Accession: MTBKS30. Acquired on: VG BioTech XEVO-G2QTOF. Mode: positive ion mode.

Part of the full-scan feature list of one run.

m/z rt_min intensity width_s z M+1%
593.159 5.39 4.4e2 1 - -
185.152 5.39 4.1e2 1 - -
495.197 5.39 4.1e2 1 - -
553.237 5.39 6.7e2 1 - -
621.188 5.39 3.4e2 2 - -
613.177 5.40 3.7e2 1 - -
503.207 5.40 7.1e2 2 1 31
111.020 5.40 7.2e2 4 - -
287.058 5.40 4.8e2 1 - -
568.208 5.40 4.8e2 1 - -
579.192 5.40 1.0e3 3 - -
483.211 5.40 4.7e2 1 - -
112.016 5.40 3.9e2 1 - -
158.960 5.40 8.6e2 2 - -
648.413 5.41 5.9e2 1 - -
641.187 5.41 3.6e2 3 - -
592.170 5.41 5.8e2 1 - -
553.259 5.41 3.7e2 1 - -
493.178 5.41 4.3e2 1 - -
579.183 5.41 9.3e2 2 1 31
169.083 5.41 4.2e2 1 - -
640.173 5.41 3.8e2 1 - -
583.217 5.41 3.6e2 1 - -
625.134 5.42 5.8e2 1 - -
638.208 5.42 4.6e2 1 - -
607.140 5.42 3.9e2 1 - -
495.206 5.42 4.0e2 2 - -
627.172 5.42 4.6e2 1 - -
641.198 5.42 3.5e2 1 - -
503.194 5.43 4.4e2 2 - -
593.162 5.43 7.3e2 1 - -
579.202 5.43 5.0e2 1 1 45
638.192 5.43 7.1e2 1 - -
568.223 5.43 6.5e2 1 - -
640.200 5.43 1.1e3 2 - -
1169.353 5.43 6.9e2 0 - -
547.211 5.43 6.8e2 1 - -
510.189 5.43 5.7e2 2 - -
1153.370 5.44 5.8e2 1 - -
503.206 5.44 1.0e3 2 1 31
594.174 5.44 4.2e2 1 - -
466.259 5.44 3.5e2 1 - -
638.203 5.44 6.0e2 1 - -
466.272 5.44 3.9e2 1 - -
513.202 5.44 4.8e2 2 - -
499.242 5.44 4.1e2 1 - -
495.199 5.44 5.0e2 1 - -
1053.377 5.44 5.1e2 1 1 81
1071.394 5.44 5.0e2 0 - -
593.168 5.45 9.6e2 3 - -
1251.320 5.45 8.2e2 1 - -
499.227 5.45 6.2e2 1 - -
513.243 5.45 4.5e2 1 - -
163.039 5.45 4.0e2 2 - -
1290.336 5.45 3.5e2 2 - -
586.214 5.45 3.9e2 1 - -
1155.378 5.45 3.5e2 1 - -
466.273 5.45 3.5e2 1 1 42
481.214 5.45 3.4e2 1 - -
567.220 5.46 1.0e3 1 - -
763.122 5.46 4.3e2 2 - -
169.087 5.46 4.1e2 3 - -
466.266 5.46 4.4e2 1 1 33
530.194 5.46 4.2e2 2 - -
628.146 5.46 3.5e2 1 - -
1154.380 5.46 3.9e2 1 - -
500.204 5.46 3.7e2 2 - -
494.297 5.47 5.2e2 2 - -
1171.325 5.47 4.0e2 1 - -
1055.381 5.47 3.4e2 1 - -
530.207 5.47 4.5e2 1 - -
567.203 5.47 9.7e2 1 - -
1154.351 5.47 6.8e2 2 - -
569.219 5.47 3.8e2 1 - -
503.209 5.47 1.1e3 2 - -
499.219 5.47 5.6e2 1 - -
1133.322 5.47 5.5e2 2 - -
163.038 5.47 5.5e2 4 - -
1154.321 5.47 4.4e2 1 - -
1252.347 5.47 3.9e2 1 - -
1071.377 5.47 6.6e2 2 - -
1071.366 5.48 7.1e2 2 - -
1171.372 5.48 5.2e2 3 - -
586.236 5.48 5.4e2 2 - -
1054.348 5.48 4.8e2 1 - -
137.129 5.48 4.1e2 1 - -
1071.400 5.48 7.8e2 2 - -
499.232 5.48 6.8e2 0 - -
1252.311 5.48 5.7e2 2 - -
503.193 5.48 4.3e2 2 1 37
1155.353 5.48 3.5e2 1 - -
547.179 5.49 4.7e2 1 - -
1171.397 5.49 3.5e2 1 - -
1054.375 5.49 1.0e3 1 - -
1072.386 5.49 4.8e2 1 - -
566.196 5.49 9.9e2 2 - -
628.155 5.49 6.1e2 3 - -
1251.334 5.49 8.0e2 2 - -
1171.350 5.49 8.0e2 1 - -
569.221 5.49 4.9e2 1 - -
548.206 5.49 3.6e2 1 - -
1054.342 5.50 3.6e2 1 - -
639.188 5.50 3.6e2 1 - -
547.221 5.50 6.3e2 1 - -
1251.312 5.50 1.0e3 2 - -
1170.375 5.50 9.8e2 3 - -
511.189 5.50 7.1e2 3 - -
1154.318 5.50 3.6e2 1 - -
568.202 5.50 9.5e2 2 - -
1170.324 5.50 7.6e2 1 - -
1251.269 5.50 6.0e2 1 - -
667.183 5.51 8.8e2 4 1 34
586.232 5.51 4.9e2 1 - -
495.201 5.51 3.5e2 2 - -
503.202 5.51 6.3e2 1 - -
567.209 5.51 6.1e2 2 - -
666.211 5.51 5.9e2 1 - -
1071.373 5.51 7.2e2 3 - -
1053.400 5.51 5.0e2 1 - -
499.222 5.52 4.2e2 1 - -
569.230 5.52 4.1e2 1 - -
586.242 5.52 3.7e2 1 - -
667.203 5.52 7.7e2 3 - -
503.216 5.52 5.6e2 2 - -
667.182 5.53 7.1e2 1 - -
1171.355 5.53 4.9e2 1 - -
630.285 5.53 9.0e2 1 - -
1153.372 5.53 7.7e2 0 1 37
1170.374 5.53 7.2e2 1 1 67
1170.332 5.53 7.1e2 1 - -
579.201 5.53 4.7e2 1 - -
631.274 5.53 6.3e2 0 1 32
763.134 5.53 6.0e2 1 - -
1071.400 5.53 4.0e2 1 - -
499.186 5.53 7.1e2 1 - -
608.136 5.53 6.2e2 1 - -
547.206 5.53 9.1e2 2 1 19
1169.389 5.53 5.2e2 1 - -
1153.326 5.54 1.0e3 1 - -
1170.349 5.54 7.5e2 1 - -
1053.378 5.54 5.7e2 1 - -
315.642 5.54 3.6e2 2 - -
503.207 5.55 6.2e2 2 - -
315.637 5.55 4.9e2 2 2 41
530.200 5.55 4.4e2 1 - -
667.189 5.55 6.0e2 0 - -
764.129 5.55 3.8e2 1 - -
628.163 5.55 4.8e2 1 - -
609.156 5.56 4.3e2 2 - -
547.202 5.56 9.3e2 2 1 18
294.635 5.56 4.3e2 1 - -
158.961 5.56 4.2e2 2 - -
525.275 5.56 8.8e2 1 - -
630.261 5.56 6.6e2 1 - -
568.214 5.57 5.9e2 1 - -
546.191 5.57 8.7e2 1 - -
568.234 5.57 3.5e2 1 - -
1169.351 5.57 4.5e2 1 - -
259.204 5.57 4.1e2 2 - -
763.123 5.58 3.6e2 3 - -
565.194 5.59 4.8e2 1 - -
163.038 5.59 4.7e2 2 - -
529.210 5.59 6.1e2 1 - -
546.198 5.60 8.1e2 1 - -
607.158 5.60 6.8e2 1 - -
580.182 5.60 3.4e2 1 - -
169.085 5.60 7.5e2 2 - -
675.233 5.60 4.3e2 1 - -
547.194 5.60 4.1e2 1 - -
529.194 5.61 7.0e2 1 - -
566.204 5.61 3.6e2 1 - -
580.198 5.61 3.9e2 1 - -
511.196 5.61 3.5e2 2 - -
511.189 5.61 5.5e2 1 - -
465.191 5.62 4.9e2 2 - -
590.266 5.62 3.9e2 1 - -
509.182 5.62 4.6e2 1 - -
1289.501 5.64 5.4e2 1 1 72
188.202 5.64 7.0e2 0 - -
511.186 5.64 3.6e2 1 - -
1289.828 5.65 6.5e2 2 - -
625.170 5.65 7.0e2 1 - -
1290.172 5.65 6.6e2 2 - -
967.618 5.65 3.8e2 1 - -
1290.157 5.65 4.5e2 1 - -
110.020 5.66 4.8e2 1 - -
1289.480 5.66 3.9e2 1 - -
188.200 5.66 5.9e2 3 - -
163.039 5.66 4.2e2 5 - -
1289.506 5.66 6.0e2 1 - -
625.159 5.67 8.7e2 1 - -
112.017 5.68 5.4e2 7 - -
1289.822 5.68 5.2e2 1 - -
307.261 5.68 3.5e2 1 - -
549.222 5.68 4.5e2 1 - -
549.212 5.69 4.0e2 1 - -
311.576 5.69 3.4e2 1 - -
492.170 5.69 5.8e2 3 - -
545.201 5.69 3.9e2 1 - -
565.147 5.70 9.2e2 2 - -
333.085 5.70 4.6e2 4 - -
312.572 5.70 3.6e2 2 - -
549.235 5.70 4.2e2 1 - -
169.085 5.70 3.7e2 1 - -
530.206 5.71 7.9e2 1 - -
463.176 5.71 6.8e2 1 - -
637.320 5.71 6.4e2 3 - -
647.268 5.71 3.7e2 1 - -
492.183 5.71 3.5e2 1 - -
544.208 5.71 6.4e2 2 - -
565.137 5.71 5.9e2 1 - -
512.195 5.72 5.1e2 4 - -
625.158 5.72 3.7e2 3 - -
130.968 5.74 3.7e2 3 - -
549.190 5.75 3.7e2 2 - -
505.205 5.75 4.8e2 3 - -
606.221 5.75 6.9e2 1 - -
233.133 5.75 4.0e2 1 - -
467.244 5.76 5.0e2 1 - -
621.182 5.76 4.4e2 1 - -
110.020 5.76 3.6e2 1 - -
421.233 5.76 5.8e2 1 - -
505.223 5.76 4.0e2 1 - -
510.179 5.76 3.6e2 1 - -
529.188 5.76 4.0e2 1 1 50
385.216 5.77 7.2e2 1 - -
451.237 5.77 4.3e2 1 - -
467.238 5.77 5.8e2 1 - -
158.961 5.77 8.0e2 2 - -
579.187 5.77 4.8e2 2 - -
649.277 5.77 3.7e2 1 - -
548.213 5.77 8.2e2 1 - -
421.238 5.77 6.1e2 2 - -
582.237 5.77 5.1e2 2 - -
504.222 5.78 4.8e2 1 - -
509.182 5.78 6.2e2 1 - -
690.234 5.78 6.3e2 1 1 58
433.230 5.78 4.5e2 1 - -
112.019 5.78 4.0e2 2 - -
600.198 5.78 3.4e2 3 - -
467.251 5.79 4.9e2 1 1 45
527.194 5.79 3.4e2 1 - -
504.206 5.80 6.6e2 1 - -
233.130 5.80 6.3e2 4 - -
385.217 5.80 6.3e2 1 - -
690.222 5.80 4.3e2 1 - -
421.234 5.80 5.9e2 3 - -
579.191 5.80 5.1e2 1 - -
747.135 5.80 4.9e2 1 - -
1139.380 5.81 7.4e2 1 - -
509.187 5.81 3.7e2 1 - -
599.189 5.81 5.4e2 1 - -
599.214 5.81 4.4e2 1 - -
612.180 5.81 6.2e2 1 - -
163.042 5.81 4.0e2 0 - -
612.158 5.82 6.8e2 1 - -
1121.361 5.82 5.6e2 1 - -
614.278 5.82 3.9e2 1 - -
1121.343 5.82 5.8e2 1 - -
651.186 5.82 5.4e2 1 - -
513.202 5.82 4.1e2 2 - -
1039.379 5.82 5.4e2 1 - -
1021.365 5.83 6.4e2 1 - -
421.241 5.83 4.6e2 2 - -
532.202 5.83 4.2e2 1 - -
563.195 5.83 9.0e2 2 - -
1121.378 5.83 7.4e2 1 - -
493.187 5.83 5.8e2 1 - -
459.164 5.83 6.5e2 1 - -
432.234 5.83 4.4e2 1 - -
614.295 5.83 3.7e2 1 - -
450.224 5.84 4.0e2 1 - -
548.201 5.84 3.8e2 1 - -
639.196 5.84 3.6e2 1 - -
1122.344 5.84 4.0e2 1 - -
747.116 5.84 3.6e2 1 - -
1217.289 5.84 7.8e2 1 - -
450.242 5.84 5.0e2 2 - -
1023.408 5.84 4.5e2 1 - -
1219.309 5.84 4.0e2 1 - -
1021.415 5.85 7.1e2 1 - -
1219.289 5.85 4.7e2 1 - -
563.182 5.85 6.3e2 1 - -
591.153 5.85 4.6e2 4 - -
164.038 5.85 4.4e2 1 - -
614.246 5.85 3.7e2 1 - -
465.190 5.85 3.7e2 1 - -
613.285 5.85 1.0e3 2 - -
614.285 5.85 8.6e2 2 - -
513.210 5.85 4.4e2 1 - -
285.631 5.85 6.4e2 2 - -
651.202 5.85 8.1e2 2 - -
513.202 5.85 6.7e2 1 - -
1121.324 5.85 5.8e2 3 - -
1039.362 5.85 4.9e2 1 - -
1220.427 5.85 6.7e2 2 - -
651.180 5.86 5.4e2 1 - -
493.179 5.86 5.4e2 1 - -
610.714 5.86 3.5e2 1 - -
450.223 5.86 3.9e2 0 - -
1122.379 5.86 4.0e2 1 - -
552.228 5.86 4.0e2 1 - -
651.194 5.86 7.5e2 2 - -
1040.391 5.86 7.4e2 2 1 42
532.214 5.86 3.6e2 1 - -
652.187 5.86 3.5e2 2 - -
1217.347 5.86 6.6e2 1 - -
1219.381 5.87 3.6e2 1 - -
1022.380 5.87 6.6e2 1 1 43
1220.407 5.87 5.8e2 1 - -
747.143 5.87 5.4e2 1 - -
1140.351 5.87 9.9e2 1 1 36
431.228 5.87 5.1e2 1 - -
1040.421 5.87 4.3e2 1 - -
568.269 5.87 4.5e2 1 - -
527.188 5.88 4.4e2 2 - -
1021.360 5.88 6.5e2 2 - -
513.215 5.88 5.6e2 1 - -
163.039 5.88 3.8e2 1 - -
614.274 5.88 7.7e2 2 1 34
539.213 5.88 4.4e2 1 - -
509.178 5.88 4.0e2 2 - -
1219.307 5.88 4.2e2 1 - -
493.194 5.88 3.5e2 1 - -
1140.390 5.89 6.3e2 2 - -
1039.389 5.89 9.1e2 1 - -
1217.312 5.89 8.7e2 2 - -
513.207 5.89 6.1e2 1 - -
591.147 5.89 4.2e2 1 - -
459.153 5.89 3.8e2 1 - -
643.379 5.89 5.7e2 2 - -
747.144 5.89 5.4e2 3 - -
610.705 5.89 4.5e2 1 - -
531.208 5.89 9.8e2 2 - -
1218.352 5.89 4.6e2 1 - -
1039.417 5.89 6.5e2 1 1 56
652.202 5.89 3.8e2 1 - -
509.190 5.90 5.1e2 1 1 45
1022.389 5.90 5.4e2 0 - -
1218.317 5.90 5.0e2 1 - -
612.281 5.90 4.5e2 1 1 51
563.184 5.90 3.8e2 1 - -
1120.383 5.91 6.8e2 1 - -
1119.306 5.91 6.0e2 1 - -
651.186 5.91 5.8e2 2 - -
612.259 5.91 9.7e2 1 1 35
1121.352 5.91 5.9e2 1 - -
485.196 5.91 5.2e2 1 - -
651.210 5.91 3.9e2 2 - -
1140.349 5.92 4.3e2 1 - -
632.291 5.92 4.2e2 3 - -
747.122 5.92 4.7e2 2 - -
1039.377 5.92 4.0e2 2 - -
543.286 5.92 3.4e2 1 - -
567.225 5.92 6.0e2 1 - -
612.159 5.93 8.5e2 1 - -
169.084 5.93 4.2e2 2 - -
537.211 5.94 3.9e2 0 - -
644.400 5.94 3.6e2 1 - -
1139.350 5.94 5.9e2 1 - -
643.381 5.94 8.3e2 2 1 40
564.184 5.94 7.7e2 1 - -
485.199 5.94 3.8e2 2 - -
909.455 5.95 7.1e2 1 - -
545.179 5.95 6.0e2 2 - -
565.203 5.95 4.6e2 2 - -
612.164 5.95 3.8e2 1 - -
163.038 5.95 4.3e2 1 - -
747.138 5.95 5.6e2 1 - -
545.186 5.97 6.4e2 1 - -
643.387 5.97 4.2e2 1 - -
564.216 5.97 5.9e2 1 - -
565.205 5.98 3.9e2 2 - -
564.193 5.98 1.0e3 2 - -
589.209 5.98 3.9e2 1 - -
110.020 5.99 3.4e2 1 - -
564.201 5.99 8.5e2 1 - -
484.207 5.99 5.3e2 1 - -
545.175 6.00 5.0e2 1 - -
600.301 6.00 4.2e2 2 - -
610.157 6.01 5.7e2 1 - -
545.208 6.01 5.6e2 1 1 34
570.233 6.01 4.3e2 1 - -
483.194 6.01 8.6e2 1 - -
572.241 6.01 6.8e2 1 - -
564.214 6.01 4.3e2 1 - -
483.214 6.01 5.6e2 1 - -
564.182 6.02 4.6e2 1 - -
303.571 6.02 3.5e2 1 - -
511.174 6.03 5.8e2 1 - -
550.204 6.03 5.0e2 2 - -
610.150 6.03 3.5e2 1 - -
572.255 6.04 9.7e2 3 1 25
564.203 6.04 6.0e2 2 - -
303.565 6.04 3.6e2 2 - -
570.238 6.04 3.8e2 2 - -
570.224 6.05 3.4e2 1 - -
193.122 6.05 7.8e2 3 - -
564.194 6.05 5.2e2 1 - -
572.245 6.05 6.3e2 1 - -
